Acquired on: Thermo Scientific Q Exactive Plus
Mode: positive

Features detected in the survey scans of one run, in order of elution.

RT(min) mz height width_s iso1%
1.45 381.1859 2.3e6 9 19
1.45 294.1177 1.8e6 5 12
1.45 241.1542 1.6e6 21 13
1.45 383.1473 1.6e6 8 17
1.45 226.1545 1.3e6 4 -
1.45 567.1891 1.3e6 4 33
1.45 442.2269 1.1e6 4 16
1.45 276.1073 1.1e6 5 -
1.45 87.0933 8.0e5 4 -
1.45 213.9792 6.3e5 7 -
1.45 132.1113 5.5e5 9 -
1.46 132.0960 4.1e6 5 -
1.46 240.0862 2.7e6 5 17
1.46 132.1082 2.3e6 5 -
1.46 552.1781 1.2e6 5 24
1.46 319.1493 8.0e5 5 -
1.46 206.1020 7.8e5 5 -
1.46 132.1508 7.6e5 6 -
1.46 260.1964 7.3e5 5 -
1.46 147.0759 5.9e5 5 -
1.46 94.0649 5.7e5 6 -
1.46 115.0751 4.7e5 9 -
1.48 188.0550 1.4e6 5 -
1.48 170.0444 1.2e6 5 -
1.48 400.1815 1.0e6 5 16
1.48 142.0494 7.3e5 5 -
1.48 132.1128 5.8e5 4 -
1.48 117.0543 5.2e5 7 -
1.49 132.0961 4.2e6 12 -
1.49 129.1020 1.9e6 5 -
1.49 537.1672 1.2e6 4 20
1.49 138.0424 4.6e5 5 -
1.49 443.1874 4.5e5 5 -
1.50 121.0645 3.6e6 6 6
1.50 409.1807 1.4e6 15 -
1.50 487.2135 1.2e6 4 20
1.50 138.0911 1.0e6 6 -
1.50 157.0970 5.1e5 5 -
1.52 422.2122 1.4e6 8 18
1.52 201.1228 6.1e5 6 -
1.53 151.0612 1.4e6 5 8
1.54 315.1770 7.3e5 6 -
1.55 187.1074 5.8e5 6 -
1.57 212.1026 7.5e5 8 -
1.58 230.1131 1.0e6 6 7
1.59 217.1544 1.3e6 6 12
1.60 160.0966 8.4e5 9 -
1.62 261.1441 3.9e6 6 12
1.62 88.0756 2.3e6 14 -
1.62 294.1540 1.9e6 12 12
1.62 291.1908 9.8e5 8 12
1.63 220.1178 2.4e6 35 -
1.63 442.2273 7.8e5 5 -
1.63 132.0887 6.0e5 4 -
1.63 153.0655 5.3e5 8 -
1.64 520.1887 4.9e5 5 28
1.67 244.2017 7.3e5 8 12
1.68 253.0928 1.5e6 9 10
1.68 176.1280 8.1e5 8 8
1.68 240.1803 5.0e5 27 -
1.70 505.1779 9.3e5 5 23
1.71 182.0671 1.7e6 6 5
1.71 467.2242 5.1e5 6 23
1.72 184.0603 5.4e5 8 -
1.72 279.1006 4.9e5 6 -
1.74 140.0341 1.1e6 6 5
1.75 203.1389 1.7e6 8 8
1.76 190.1072 7.3e5 5 8
1.76 185.1283 4.9e5 7 -
1.82 151.0964 4.1e6 9 6
1.82 168.1230 1.2e6 7 5
1.83 196.1542 3.0e6 8 7
1.87 327.1659 7.1e5 7 14
1.88 153.0406 7.8e5 9 5
1.89 247.1469 6.0e5 7 20
1.90 208.0602 5.6e5 52 -
1.97 213.0867 6.3e5 8 14
2.01 113.9635 1.4e6 48 -
2.03 89.0790 3.1e6 9 -
2.05 204.0865 6.1e5 8 8
2.06 118.0861 3.1e6 9 -
2.06 275.6575 6.3e5 8 24
2.08 286.1394 6.1e5 13 12
2.09 98.5119 2.6e6 67 -
2.09 245.1606 7.6e5 8 12
2.13 308.1522 3.1e6 8 14
2.23 86.0965 1.2e6 13 -
2.27 111.5836 5.6e5 7 -
2.27 222.1601 5.2e5 7 13
2.32 100.0718 5.9e5 3 -
2.39 167.0562 1.4e6 10 6
2.39 251.6287 7.1e5 12 22
2.40 103.0540 2.8e6 4 -
2.44 100.1116 4.5e5 19 -
2.46 216.1422 4.6e5 31 -
2.47 118.0861 3.4e6 6 -
2.47 408.1969 1.7e6 9 17
2.49 215.1389 3.9e6 33 -
2.50 173.1646 2.6e6 8 11
2.50 113.9636 1.5e6 86 3
